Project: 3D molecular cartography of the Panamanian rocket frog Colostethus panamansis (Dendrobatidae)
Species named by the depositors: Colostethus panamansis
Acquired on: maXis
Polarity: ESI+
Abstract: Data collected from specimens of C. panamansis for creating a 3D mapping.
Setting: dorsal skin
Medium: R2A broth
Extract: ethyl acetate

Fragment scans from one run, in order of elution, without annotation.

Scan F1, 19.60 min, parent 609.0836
  177.112	10000
  133.087	6421
  221.137	4453
  166.091	4387
  188.105	3442
  283.176	2467
  377.217	1649
  144.078	1588
  421.245	1583
  333.187	1411
  155.095	1350
  102.067	1343
  134.088	1293
  175.093	1198
  117.091	1098
  164.106	1090
  284.179	983
  465.261	980
  378.217	861
  327.199	803
  331.170	792
  422.248	792
  393.233	781
  222.144	769
  341.345	746
  543.386	734

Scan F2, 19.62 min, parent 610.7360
  133.086	10000
  177.113	6577
  377.219	4365
  188.103	3325
  210.117	3069
  166.088	2954
  283.173	2725
  221.140	2235
  144.077	2075
  283.263	1929
  375.195	1901
  232.132	1613
  419.226	1471
  254.145	1420
  265.160	1379
  515.358	1338
  199.098	1328
  333.184	1205
  421.244	1205
  117.090	1187
  485.355	1168
  178.113	1127
  420.231	1031

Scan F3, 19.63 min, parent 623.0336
  540.006	10000
  623.033	9793
  477.988	4236
  558.017	3248
  455.987	1883
  393.971	1716
  415.970	1560
  475.991	1454
  269.936	1230
  331.954	1136
  413.979	1086
  541.004	906
  351.961	767
  457.985	741
  291.937	667
  289.943	607
  133.087	534
  377.214	517
  245.938	502
  395.970	498
  177.111	466
  125.989	465
  287.951	461
  311.948	460
  394.967	436
  204.974	434
  559.027	410
  353.963	404

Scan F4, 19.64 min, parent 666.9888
  173.155	10000
  231.196	9761
  117.091	4309
  115.112	3044
  243.176	2306
  291.214	2186
  233.173	2113
  369.254	2057
  329.247	1965
  543.387	1688
  214.155	1678
  429.281	1678
  482.359	1595
  612.384	1550
  371.230	1541
  175.132	1467
  251.190	1467
  665.468	1458
  272.203	1429
  115.077	1411
  365.295	1403
  663.427	1403
  664.444	1393
  116.113	1384
  666.987	1356
  103.128	1338
  289.238	1328
  307.246	1292
  309.238	1255
  311.195	1255
  253.105	1227
  447.302	1190
  553.002	1181
  338.351	1172
  177.107	1162
  319.748	1162

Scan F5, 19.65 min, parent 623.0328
  623.030	10000
  540.006	8552
  477.987	3892
  558.015	3199
  393.972	3058
  475.993	1842
  455.986	1611
  177.112	1498
  541.007	1360
  415.973	1288
  413.972	1245
  133.086	1181
  289.943	1005
  333.190	953
  331.954	943
  351.961	882
  377.219	632
  290.930	618
  311.943	548
  478.972	542
  269.934	517
  494.006	510
  353.953	505
  309.956	472
  457.985	469
  621.440	468
  245.938	466
  175.098	463
  333.950	462
  291.935	451
  559.017	433
  248.981	431
  337.110	431
  292.916	418
  352.942	398
  247.926	390

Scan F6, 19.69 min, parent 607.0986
  133.085	10000
  177.112	7886
  221.138	3286
  166.090	2949
  377.217	2654
  333.193	2532
  421.235	2373
  283.173	2142
  188.104	2029
  375.200	1910
  232.131	1719
  327.203	1680
  289.163	1646
  309.193	1432
  419.222	1307
  393.212	1279
  210.115	1262
  199.122	1229
  219.123	1218
  569.303	1183
  499.357	1178
  155.098	1144
  437.232	1105
  144.074	970
  481.251	947
  604.299	925
  265.165	908
  137.061	902
  385.360	891
  168.107	885
  337.112	862
  190.117	857

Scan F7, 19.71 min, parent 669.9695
  669.967	10000
  173.153	2258
  231.195	945
  115.112	769
  427.304	569
  214.157	528
  429.285	512
  371.243	473
  289.240	435
  243.174	429
  185.138	403
  561.400	361
  117.094	336
  445.314	307
  369.266	280
  174.157	269
  123.041	244
  389.252	239
  313.198	236
  666.977	226
  667.499	224
  667.528	224
  311.218	223
  255.158	217
  387.281	217
  372.238	206
  352.154	200

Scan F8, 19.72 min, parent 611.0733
  177.112	10000
  133.086	7070
  283.172	4622
  377.212	4578
  210.114	3479
  188.102	3301
  333.187	3191
  166.089	3105
  421.234	2917
  175.096	2700
  221.136	2649
  327.197	1855
  471.338	1647
  134.087	1639
  463.250	1595
  144.075	1581
  487.327	1473
  146.095	1444
  525.288	1343
  178.113	1335
  378.221	1335
  569.313	1300
  437.233	1249
  219.125	1220

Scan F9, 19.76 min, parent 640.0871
  133.087	10000
  177.111	8608
  377.216	5303
  166.090	4900
  188.103	4619
  283.177	4451
  221.136	3943
  144.076	3591
  210.116	2620
  421.238	2561
  333.186	2554
  175.096	2490
  239.150	2329
  569.312	2104
  265.164	2080
  232.126	1992
  375.194	1992
  457.298	1831
  102.069	1768
  254.145	1735
  393.224	1711
  465.275	1671
  97.101	1559
  167.093	1550
  471.329	1519
  117.092	1486
  513.374	1414
  284.181	1405
  349.193	1389
  297.323	1382

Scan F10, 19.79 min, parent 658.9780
  173.153	10000
  656.415	3789
  115.114	3411
  656.077	3379
  641.403	2812
  117.091	2759
  231.197	2720
  656.745	1304
  175.137	1229
  656.785	1224
  445.312	1128
  657.407	1037
  487.329	1031
  429.297	1026
  371.264	973
  401.221	855
  311.218	850
  233.174	845
  234.179	839
  446.286	797
  275.231	791
  642.411	786
  133.090	700
  115.154	695
  222.150	679
  214.173	652
  601.430	652
  657.348	652
  657.458	652
  175.162	641
  655.487	630
  307.244	626
  321.236	626
  366.131	626
  273.183	620
  447.285	620

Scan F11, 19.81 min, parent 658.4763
  173.154	10000
  656.077	7637
  656.412	6904
  656.744	6631
  117.091	4158
  174.154	2482
  233.173	2460
  115.109	2039
  214.158	1862
  371.233	1647
  123.045	1610
  289.240	1588
  656.529	1536
  655.414	1521
  365.147	1470
  185.133	1344
  349.258	1322
  412.370	1196
  401.228	1189
  637.588	1160
  543.387	1145
  377.210	1056
  277.159	1041
  265.213	1012
  333.194	982
  603.512	960
  189.151	938
  598.438	931
  641.740	923
  415.042	916
  116.077	894
  380.264	886
  179.111	879
  193.087	879
  116.110	857
  176.140	857

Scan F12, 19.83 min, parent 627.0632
  624.032	10000
  627.058	9670
  133.085	7037
  177.111	5643
  625.031	3615
  188.100	3308
  377.218	2633
  623.034	2453
  333.189	2437
  144.078	2419
  421.236	2249
  283.176	1941
  399.274	1846
  542.012	1684
  455.333	1539
  195.100	1453
  385.364	1436
  625.297	1436
  625.386	1419
  331.170	1368
  356.068	1368
  175.095	1316
  625.440	1316
  613.357	1273
  355.065	1265
  485.342	1248
  149.069	1188
  507.276	1188

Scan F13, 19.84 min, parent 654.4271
  337.105	10000
  133.086	8794
  177.113	8765
  188.100	4412
  117.091	4241
  173.154	4219
  283.177	3652
  221.137	3586
  144.077	3013
  210.116	2861
  377.205	2854
  115.112	2769
  338.107	2754
  232.129	2539
  421.242	2396
  124.081	1915
  175.093	1793
  298.171	1715
  178.123	1456
  102.068	1384
  529.362	1334
  166.090	1212
  239.145	1198
  111.120	1169
  175.138	1155
  176.134	1148
  636.584	1097

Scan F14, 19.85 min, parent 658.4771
  656.410	10000
  656.071	8672
  656.744	6885
  173.153	4717
  117.092	1384
  642.066	1273
  377.216	1240
  333.182	1105
  177.117	1091
  429.287	1086
  641.751	1077
  174.159	965
  233.172	895
  115.111	797
  188.101	797
  115.077	765
  231.194	718
  365.163	685
  175.127	681
  369.256	625
  637.590	611
  234.170	602
  656.560	597
  641.721	592
  421.239	559
  544.405	559
  371.238	550
  166.088	527
  185.130	522
  529.372	522
  638.591	513
  232.141	504
  280.286	504
  477.196	494
  189.111	490
  267.131	485

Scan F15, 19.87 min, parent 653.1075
  337.102	10000
  177.111	8047
  133.087	7441
  377.214	3447
  338.108	2825
  421.242	2491
  188.103	2476
  221.141	2281
  210.117	2139
  358.270	1740
  465.270	1698
  144.074	1632
  166.090	1595
  333.185	1581
  117.091	1478
  651.416	1417
  283.171	1350
  636.602	1350
  232.130	1340
  254.140	1335
  585.412	1294
  651.335	1294
  327.203	1254
  481.265	1141
  613.337	1135
  265.165	1105
  135.098	1089
  339.108	977
  365.131	967
  309.192	956
  485.344	956
  222.141	931
  280.267	916
  331.179	905
  499.359	905
  243.122	895

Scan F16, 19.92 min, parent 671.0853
  669.466	10000
  671.092	5376
  133.086	1527
  188.106	1466
  210.116	1044
  166.090	983
  377.206	839
  177.108	750
  529.364	733
  241.138	685
  123.047	630
  333.189	630
  427.214	575
  615.423	575
  419.230	572
  413.291	541
  254.141	531
  401.239	527
  422.243	493
  209.078	469
  668.094	462
  117.091	452
  336.259	428
  557.389	425

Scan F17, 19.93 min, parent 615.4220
  615.424	10000
  612.728	1687
  337.107	1328
  193.084	1199
  275.123	1153
  365.143	1008
  613.316	901
  369.193	878
  177.113	862
  183.066	847
  217.103	847
  408.074	809
  311.149	794
  123.043	764
  125.137	764
  317.181	748
  612.043	740
  559.097	725
  353.199	710
  243.276	687
  124.086	679
  253.106	679
  290.943	672
  319.144	672
  613.544	672
  165.117	664
  577.402	657
  229.054	649
  204.987	641
  239.089	641
  355.233	634
  221.123	626
  302.058	626
  333.272	626
  403.190	618
  173.087	611

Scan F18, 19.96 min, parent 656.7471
  656.748	10000
  585.411	5740
  377.209	5240
  586.412	3879
  133.085	3543
  232.134	2779
  166.088	2533
  173.153	2461
  421.239	2434
  188.106	2406
  463.252	2262
  210.115	2134
  144.080	1772
  283.171	1662
  484.376	1617
  353.215	1607
  587.413	1562
  501.348	1408
  613.339	1389
  401.223	1381
  557.396	1335
  543.382	1272

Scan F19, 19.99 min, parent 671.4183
  671.422	10000
  669.466	5453
  421.240	2845
  133.086	2562
  615.429	2282
  377.217	2068
  166.091	1988
  144.079	1806
  188.105	1671
  177.114	1441
  358.770	1184
  419.235	1141
  427.298	1055
  309.164	1007
  254.140	969
  333.194	964
  97.105	953
  287.137	841
  334.187	836
  669.344	814
  341.349	804
  657.376	777

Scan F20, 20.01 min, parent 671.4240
  671.425	10000
  669.462	3480
  133.086	2174
  188.100	2016
  166.093	1865
  210.118	1750
  615.421	1529
  507.281	1428
  232.135	1331
  377.207	1308
  178.120	1211
  177.112	1092
  421.239	1048
  378.234	973
  283.174	954
  457.311	924
  287.149	902
  419.233	849
  254.142	844
  175.099	840
  276.157	809
  479.264	809
  458.322	804
  531.349	804
  327.208	769
  199.097	738
  648.864	734
  614.352	690
  181.085	681
  144.079	667
  376.205	645
  529.372	645

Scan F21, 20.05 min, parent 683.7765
  133.088	10000
  188.102	8979
  177.111	8462
  166.089	4194
  681.256	3955
  615.424	3704
  682.265	3665
  254.143	3552
  221.140	3413
  210.122	3086
  216.924	2922
  314.247	2568
  232.128	2544
  365.139	2393
  283.173	2279
  637.419	2241
  175.095	2217
  333.193	2205
  377.194	2153
  124.086	2040
  195.123	2028
  175.125	2015
  181.087	2002
  421.247	2002
  552.331	2002
  681.402	1965
  298.165	1952
  117.094	1927
  227.125	1927
  239.146	1927
  144.079	1914
  233.175	1876
  187.097	1776
  681.445	1750
  616.404	1713
  199.092	1688

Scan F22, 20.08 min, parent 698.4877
  698.486	10000
  585.405	780
  133.086	579
  226.949	547
  173.155	543
  289.243	474
  232.131	451
  115.114	447
  175.100	390
  218.921	390
  377.219	390
  276.161	354
  679.514	344
  157.094	338
  253.288	327
  695.453	319
  311.295	298
  349.235	296
  337.105	294
  144.076	285
  158.966	285
  311.222	279
  173.077	277
  251.032	252
  696.064	249
  117.093	243
  665.355	241
  630.540	237
  188.099	235
  231.192	231
  355.075	229

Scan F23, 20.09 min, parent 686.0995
  686.095	10000
  377.215	2114
  166.088	1914
  188.104	1564
  133.087	1293
  173.150	1118
  177.120	1105
  421.245	1007
  231.194	915
  684.442	762
  221.142	645
  333.192	629
  254.142	610
  144.078	559
  115.115	556
  232.129	554
  369.187	545
  210.113	543
  175.097	537
  298.169	526
  670.885	508
  684.101	508
  199.100	472
  276.159	470
  375.211	467
  312.292	462
  465.282	459
  603.328	443
  137.058	427
  225.069	419

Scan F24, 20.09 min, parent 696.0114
  173.154	10000
  670.743	5190
  226.946	4150
  671.081	3879
  115.115	3667
  177.112	3296
  133.083	3235
  671.415	2974
  159.140	2925
  216.925	2676
  231.190	2603
  369.253	2242
  671.754	2218
  210.112	2081
  336.875	2069
  405.335	1934
  543.384	1908
  693.479	1908
  378.224	1772
  603.405	1772
  251.031	1747
  692.516	1660
  362.924	1636
  147.002	1573
  693.526	1525
  165.048	1499
  123.043	1475
  149.105	1462
  333.184	1462
  525.294	1412
  247.145	1400
  144.076	1388
  285.126	1388
  656.081	1376
  421.243	1364
  117.093	1301

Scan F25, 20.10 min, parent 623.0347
  623.034	10000
  540.009	9439
  477.990	4737
  216.922	2629
  455.987	2601
  475.992	2574
  558.014	2303
  287.943	1444
  415.973	1440
  413.968	1403
  541.008	1319
  226.951	1207
  331.958	1199
  393.969	1154
  411.982	1113
  289.941	1109
  353.960	983
  373.958	970
  351.957	961
  274.942	898
  329.955	881
  291.940	845
  621.456	836
  206.970	791
  352.945	697
  158.964	684
  559.048	679
  175.030	666
  435.990	666
  177.115	644
  621.408	644
  457.977	630
  365.126	617
  620.418	612
  265.944	608
  416.966	604

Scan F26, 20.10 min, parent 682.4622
  177.112	10000
  133.086	4846
  377.213	4717
  365.133	4695
  226.951	3538
  144.077	3428
  166.090	3354
  221.139	3101
  337.109	2961
  188.106	2810
  216.923	2715
  421.236	2366
  331.169	2322
  276.155	2206
  283.174	2002
  656.744	1805
  543.388	1791
  333.192	1631
  232.125	1602
  210.117	1594
  615.417	1565
  195.105	1514
  175.092	1499
  254.140	1492
  419.217	1448
  175.133	1442
  287.148	1398
  366.147	1361
  429.288	1317
  679.458	1251
  657.077	1194

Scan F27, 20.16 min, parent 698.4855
  698.485	10000
  226.949	262
  173.153	254
  188.104	208
  144.078	178
  115.111	135
  218.916	131
  221.139	128
  177.112	122
  133.087	117
  216.925	107
  231.196	106
  210.112	102
  158.965	97
  696.503	95
  362.922	95
  427.304	91
  331.165	90
  243.170	81
  429.281	79
  585.411	79
  692.391	77
  371.241	76
  175.131	71
  333.181	69
  157.120	67
  543.390	67
  340.939	66
  166.089	66

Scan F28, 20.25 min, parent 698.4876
  698.487	10000
  226.951	311
  173.154	172
  362.926	110
  166.088	99
  231.197	80
  185.135	70
  369.259	60
  430.916	57
  214.152	54
  218.920	50

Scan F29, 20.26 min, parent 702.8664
  699.488	10000
  698.987	9150
  226.952	7002
  699.990	4309
  700.103	2886
  700.436	2761
  700.771	1992
  158.965	1912
  362.926	1510
  701.111	1459
  700.496	1327
  700.994	641
  698.488	569
  430.912	508
  227.956	368
  228.954	362
  294.940	237
  177.113	230
  656.080	219
  420.889	215
  685.429	208

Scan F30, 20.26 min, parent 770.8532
  226.951	10000
  362.926	1941
  158.963	1655
  430.910	876
  294.938	499
  227.957	359

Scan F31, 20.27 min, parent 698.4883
  698.487	10000
  226.951	296
  173.153	192
  115.110	100
  362.931	87
  430.911	87
  166.090	78
  177.111	76
  231.197	71
  188.108	69
  214.152	68
  144.074	53
  158.964	52

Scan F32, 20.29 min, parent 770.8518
  226.952	10000
  362.925	2388
  158.964	1853
  430.916	1376
  294.940	578
  227.955	369
  363.931	361
  479.262	293
  566.890	237

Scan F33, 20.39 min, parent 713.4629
  177.110	10000
  226.953	6411
  133.086	6377
  166.088	5493
  232.130	4524
  188.105	3962
  210.118	3816
  221.135	3640
  102.068	3560
  377.210	3542
  117.093	3333
  216.924	3188
  670.751	3027
  378.214	3010
  701.386	2964
  179.115	2817
  265.151	2722
  206.893	2593
  358.275	2512
  711.405	2416
  479.238	2400
  676.436	2383
  311.301	2351
  457.303	2271
  362.926	2255
  283.173	2094
  523.873	2094
  175.138	1981
  375.205	1981
  326.268	1932
  543.388	1901
  668.116	1852
  654.975	1836
  419.225	1803
  669.925	1755

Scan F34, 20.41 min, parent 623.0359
  623.031	10000
  540.005	7049
  477.985	3038
  558.017	2817
  455.983	2037
  393.971	1655
  475.991	1609
  413.976	1163
  415.969	959
  158.964	899
  331.951	737
  269.942	710
  216.922	688
  311.951	661
  351.957	659
  226.951	566
  292.928	530
  457.979	502
  541.010	490
  476.994	486
  289.943	468
  291.941	455
  333.939	439
  620.360	424
  352.891	415
  140.066	413
  478.987	391
  620.441	388
  290.009	375
  123.044	364
  336.999	348
  268.994	340
  145.076	322
  374.024	320
  395.961	320
  336.948	308

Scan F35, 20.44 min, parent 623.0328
  623.030	10000
  540.005	9044
  477.989	3319
  558.017	2337
  475.994	2265
  455.990	2114
  393.971	1716
  413.972	1431
  415.971	1161
  351.960	892
  541.004	890
  289.941	881
  331.949	814
  371.968	629
  311.946	572
  329.960	572
  245.939	477
  476.998	475
  216.922	472
  395.978	432
  559.021	427
  373.965	408
  244.921	406
  168.007	387
  248.980	370
  435.984	366
  352.943	361
  539.934	361
  457.997	349

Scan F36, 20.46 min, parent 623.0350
  540.003	10000
  623.030	8946
  477.984	4762
  558.019	3989
  475.991	3192
  455.987	2006
  393.969	1921
  541.009	1596
  413.975	1569
  415.972	1170
  331.954	1117
  125.992	932
  333.948	883
  373.963	790
  349.965	763
  559.022	734
  395.962	699
  457.986	672
  289.941	653
  351.953	630
  311.952	626
  478.990	617
  391.969	603
  274.925	566
  352.947	518
  290.925	513
  287.941	497
  291.938	444
  329.960	439
  269.939	418
  207.982	410
  245.936	400
  288.931	383
  353.958	383
  602.021	383
  394.974	365

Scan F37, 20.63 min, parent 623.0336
  623.031	10000
  540.006	8812
  477.987	3518
  558.017	2739
  475.994	2035
  393.970	1882
  455.986	1632
  413.977	1520
  541.007	1069
  415.972	1042
  331.953	854
  351.960	795
  559.020	653
  289.943	530
  125.992	518
  329.960	517
  373.964	482
  287.950	480
  290.927	476
  457.985	460
  269.938	438
  353.960	398
  311.947	350
  352.940	323
  333.947	317

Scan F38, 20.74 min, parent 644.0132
  644.008	10000
  602.027	1169
  333.183	987
  217.119	698
  457.056	665
  230.938	658
  544.696	645
  374.905	611
  424.847	584
  327.882	564
  619.966	564
  499.806	544
  521.992	544
  596.749	537
  485.879	531
  410.741	524
  623.039	524
  504.754	517
  395.967	504
  622.032	497
  544.259	470
  561.425	470
  339.854	463
  529.742	457
  271.125	450
  472.024	450
  293.023	443
  442.729	443
